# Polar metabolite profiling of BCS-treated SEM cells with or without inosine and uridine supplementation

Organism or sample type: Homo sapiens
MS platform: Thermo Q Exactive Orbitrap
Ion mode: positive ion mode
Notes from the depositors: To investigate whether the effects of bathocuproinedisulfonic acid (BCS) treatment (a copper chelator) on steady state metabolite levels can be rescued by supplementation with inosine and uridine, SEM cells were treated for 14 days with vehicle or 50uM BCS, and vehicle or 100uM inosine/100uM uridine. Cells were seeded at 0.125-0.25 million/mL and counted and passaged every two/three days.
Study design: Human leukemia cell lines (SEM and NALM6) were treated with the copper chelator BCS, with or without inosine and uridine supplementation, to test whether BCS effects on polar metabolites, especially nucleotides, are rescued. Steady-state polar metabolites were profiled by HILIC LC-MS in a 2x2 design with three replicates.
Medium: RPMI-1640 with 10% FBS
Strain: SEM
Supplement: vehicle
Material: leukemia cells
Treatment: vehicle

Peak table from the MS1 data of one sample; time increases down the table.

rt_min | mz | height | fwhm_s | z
3.96 | 621.439 | 8.2e4 | 20 | -
3.96 | 780.551 | 7.6e4 | 17 | -
3.98 | 175.144 | 3.1e5 | 25 | -
3.98 | 140.079 | 2.1e5 | 26 | -
3.98 | 90.547 | 1.3e5 | 15 | -
3.98 | 175.116 | 1.2e5 | 24 | -
3.98 | 413.919 | 1.1e5 | 10 | -
3.98 | 280.162 | 1.0e5 | 48 | -
3.98 | 702.538 | 8.4e4 | 10 | -
3.98 | 414.083 | 8.3e4 | 7 | -
3.98 | 369.352 | 7.7e4 | 14 | -
4.00 | 414.236 | 4.9e5 | 13 | -
4.00 | 270.060 | 2.6e5 | 30 | -
4.00 | 414.979 | 2.2e5 | 13 | -
4.00 | 651.398 | 1.2e5 | 29 | -
4.00 | 629.384 | 1.0e5 | 23 | -
4.00 | 584.857 | 9.6e4 | 15 | -
4.02 | 178.159 | 2.0e5 | 78 | -
4.02 | 72.050 | 8.3e4 | 7 | -
4.02 | 433.329 | 8.0e4 | 14 | -
4.02 | 141.066 | 7.5e4 | 12 | -
4.04 | 124.087 | 7.3e5 | 10 | 1
4.04 | 294.115 | 1.3e5 | 43 | -
4.04 | 173.133 | 7.6e4 | 13 | -
4.06 | 693.407 | 1.3e5 | 13 | -
4.06 | 206.066 | 1.2e5 | 6 | -
4.06 | 267.084 | 6.8e4 | 6 | -
4.08 | 716.557 | 1.1e5 | 23 | -
4.08 | 84.620 | 7.6e4 | 9 | -
4.08 | 732.586 | 7.5e4 | 10 | -
4.08 | 216.196 | 7.0e4 | 14 | -
4.08 | 153.091 | 6.9e4 | 15 | -
4.08 | 419.111 | 6.8e4 | 12 | -
4.08 | 258.170 | 6.4e4 | 14 | -
4.10 | 791.624 | 9.2e4 | 14 | -
4.10 | 771.606 | 8.7e4 | 10 | -
4.10 | 822.634 | 6.8e4 | 8 | -
4.10 | 101.071 | 6.4e4 | 15 | -
4.12 | 231.097 | 7.4e4 | 21 | -
4.12 | 367.269 | 6.8e4 | 10 | -
4.12 | 518.317 | 6.7e4 | 8 | -
4.12 | 184.133 | 6.3e4 | 13 | -
4.14 | 141.139 | 2.3e5 | 14 | -
4.14 | 201.087 | 1.6e5 | 32 | -
4.14 | 125.071 | 1.5e5 | 54 | -
4.14 | 72.050 | 1.1e5 | 14 | -
4.14 | 424.363 | 1.0e5 | 8 | -
4.14 | 362.156 | 7.0e4 | 14 | -
4.14 | 814.460 | 7.0e4 | 10 | -
4.14 | 776.608 | 5.2e4 | 10 | -
4.15 | 205.071 | 1.4e5 | 23 | -
4.15 | 577.413 | 9.4e4 | 8 | -
4.15 | 791.560 | 8.9e4 | 7 | -
4.15 | 284.295 | 5.9e4 | 6 | -
4.17 | 163.112 | 1.2e5 | 18 | -
4.17 | 381.170 | 1.0e5 | 30 | -
4.17 | 142.123 | 9.5e4 | 31 | -
4.17 | 291.252 | 5.1e4 | 6 | -
4.19 | 414.233 | 5.5e5 | 13 | -
4.19 | 413.789 | 3.3e5 | 16 | -
4.19 | 74.060 | 1.4e5 | 32 | -
4.19 | 254.211 | 8.0e4 | 30 | -
4.19 | 502.244 | 7.0e4 | 18 | -
4.21 | 205.126 | 2.8e5 | 22 | -
4.21 | 310.111 | 8.7e4 | 24 | -
4.21 | 461.207 | 7.4e4 | 15 | -
4.23 | 124.087 | 6.2e5 | 5 | -
4.23 | 414.239 | 1.9e5 | 8 | -
4.23 | 144.102 | 1.7e5 | 21 | -
4.23 | 87.399 | 1.1e5 | 18 | -
4.23 | 87.623 | 9.3e4 | 10 | -
4.23 | 241.028 | 8.1e4 | 5 | -
4.23 | 218.138 | 6.0e4 | 6 | -
4.25 | 270.315 | 1.7e5 | 37 | -
4.25 | 392.119 | 8.4e4 | 11 | -
4.25 | 614.482 | 6.8e4 | 12 | -
4.27 | 277.199 | 8.7e4 | 26 | -
4.27 | 133.099 | 8.5e4 | 22 | -
4.29 | 158.190 | 1.8e5 | 43 | -
4.29 | 138.122 | 1.6e5 | 16 | -
4.29 | 217.071 | 1.2e5 | 68 | -
4.29 | 294.154 | 1.2e5 | 37 | -
4.29 | 560.046 | 1.0e5 | 20 | -
4.31 | 780.588 | 9.8e4 | 12 | -
4.31 | 305.268 | 9.4e4 | 28 | -
4.31 | 180.146 | 8.8e4 | 18 | -
4.31 | 368.425 | 6.1e4 | 9 | -
4.31 | 350.304 | 5.5e4 | 8 | -
4.33 | 413.919 | 1.8e5 | 9 | -
4.33 | 267.084 | 1.2e5 | 13 | -
4.33 | 142.063 | 9.5e4 | 14 | -
4.33 | 219.097 | 9.4e4 | 22 | -
4.33 | 155.107 | 9.3e4 | 28 | -
4.33 | 830.905 | 9.0e4 | 35 | -
4.33 | 397.981 | 8.5e4 | 8 | -
4.33 | 719.540 | 7.1e4 | 8 | -
4.35 | 90.547 | 1.2e5 | 6 | -
4.35 | 290.095 | 9.0e4 | 31 | -
4.35 | 308.097 | 5.2e4 | 7 | -
4.37 | 144.175 | 1.7e5 | 36 | -
4.37 | 730.572 | 9.6e4 | 10 | -
4.37 | 72.050 | 8.5e4 | 9 | -
4.37 | 174.076 | 6.8e4 | 13 | -
4.39 | 89.995 | 4.3e5 | 48 | -
4.39 | 544.033 | 2.3e5 | 30 | -
4.39 | 415.979 | 1.9e5 | 33 | -
4.39 | 85.028 | 1.1e5 | 16 | -
4.39 | 71.085 | 4.8e4 | 12 | -
4.40 | 255.043 | 4.1e5 | 24 | -
4.40 | 315.174 | 1.1e5 | 31 | -
4.40 | 103.751 | 9.0e4 | 49 | -
4.40 | 336.023 | 8.6e4 | 9 | -
4.40 | 840.643 | 8.4e4 | 9 | -
4.40 | 90.219 | 8.0e4 | 49 | -
4.40 | 84.620 | 7.8e4 | 9 | -
4.40 | 852.043 | 7.7e4 | 14 | -
4.40 | 796.584 | 7.5e4 | 8 | -
4.40 | 116.070 | 6.5e4 | 24 | -
4.42 | 719.966 | 1.2e5 | 9 | -
4.42 | 103.039 | 1.2e5 | 16 | -
4.42 | 282.279 | 1.1e5 | 49 | -
4.42 | 845.438 | 1.1e5 | 26 | -
4.42 | 403.119 | 8.6e4 | 9 | -
4.42 | 180.175 | 6.7e4 | 10 | -
4.42 | 133.079 | 6.3e4 | 14 | -
4.44 | 111.055 | 1.1e5 | 9 | -
4.44 | 158.118 | 7.8e4 | 17 | -
4.44 | 90.330 | 5.2e4 | 10 | -
4.44 | 172.060 | 5.1e4 | 9 | -
4.46 | 379.972 | 6.6e5 | 41 | -
4.46 | 741.980 | 1.4e5 | 22 | -
4.46 | 807.517 | 1.4e5 | 14 | 2
4.46 | 310.310 | 1.2e5 | 52 | -
4.46 | 241.028 | 1.2e5 | 18 | -
4.46 | 371.314 | 1.1e5 | 11 | -
4.46 | 681.482 | 1.0e5 | 25 | -
4.46 | 351.009 | 1.0e5 | 23 | -
4.46 | 232.081 | 8.8e4 | 30 | -
4.46 | 155.081 | 8.6e4 | 21 | -
4.46 | 87.510 | 5.7e4 | 10 | -
4.48 | 413.783 | 5.7e5 | 39 | -
4.48 | 418.008 | 4.3e5 | 62 | -
4.48 | 142.050 | 2.4e5 | 18 | -
4.48 | 413.769 | 1.4e5 | 17 | -
4.48 | 163.112 | 9.4e4 | 22 | -
4.48 | 284.295 | 7.5e4 | 8 | -
4.50 | 414.226 | 4.8e5 | 18 | -
4.50 | 413.776 | 4.5e5 | 9 | -
4.50 | 350.985 | 2.4e5 | 21 | -
4.50 | 266.088 | 1.7e5 | 10 | -
4.50 | 413.936 | 1.4e5 | 9 | -
4.50 | 376.259 | 1.2e5 | 8 | -
4.50 | 791.561 | 1.0e5 | 22 | -
4.50 | 167.082 | 9.9e4 | 16 | -
4.50 | 250.092 | 9.9e4 | 18 | -
4.50 | 425.288 | 7.6e4 | 9 | -
4.52 | 119.085 | 1.7e5 | 23 | -
4.52 | 132.096 | 1.6e5 | 39 | -
4.52 | 123.100 | 9.8e4 | 52 | -
4.52 | 203.062 | 9.2e4 | 37 | -
4.52 | 101.060 | 5.9e4 | 16 | -
4.54 | 444.033 | 4.1e5 | 10 | -
4.54 | 103.500 | 4.1e5 | 79 | -
4.54 | 535.092 | 3.4e5 | 40 | -
4.54 | 470.069 | 3.1e5 | 15 | -
4.54 | 814.973 | 2.3e5 | 24 | -
4.54 | 407.000 | 1.8e5 | 14 | -
4.54 | 203.074 | 1.2e5 | 15 | -
4.54 | 256.263 | 1.2e5 | 54 | -
4.54 | 425.011 | 1.2e5 | 11 | -
4.54 | 213.160 | 1.2e5 | 46 | -
4.54 | 477.951 | 1.1e5 | 8 | -
4.54 | 697.953 | 8.8e4 | 7 | -
4.54 | 216.196 | 8.3e4 | 24 | -
4.54 | 377.984 | 7.7e4 | 20 | -
4.54 | 242.284 | 7.3e4 | 10 | -
4.54 | 183.102 | 7.1e4 | 14 | -
4.56 | 396.979 | 3.7e5 | 61 | 1
4.56 | 84.508 | 1.5e5 | 20 | -
4.56 | 369.352 | 1.2e5 | 26 | -
4.56 | 251.046 | 1.1e5 | 52 | -
4.56 | 824.484 | 1.1e5 | 18 | -
4.56 | 739.451 | 8.8e4 | 6 | -
4.56 | 395.970 | 8.4e4 | 10 | -
4.56 | 87.623 | 8.4e4 | 10 | -
4.56 | 167.034 | 6.2e4 | 10 | -
4.56 | 745.592 | 5.6e4 | 9 | -
4.58 | 175.148 | 1.0e5 | 43 | -
4.58 | 414.782 | 9.5e4 | 14 | -
4.58 | 154.050 | 8.9e4 | 40 | -
4.58 | 752.516 | 7.7e4 | 10 | -
4.60 | 413.952 | 3.1e5 | 39 | -
4.60 | 760.961 | 1.2e5 | 23 | -
4.60 | 696.436 | 1.1e5 | 7 | -
4.60 | 665.463 | 9.7e4 | 14 | -
4.60 | 115.075 | 9.0e4 | 15 | -
4.61 | 717.437 | 1.2e5 | 14 | -
4.61 | 139.075 | 6.1e4 | 14 | -
4.63 | 528.074 | 8.0e5 | 43 | 1
4.63 | 395.994 | 2.1e5 | 17 | -
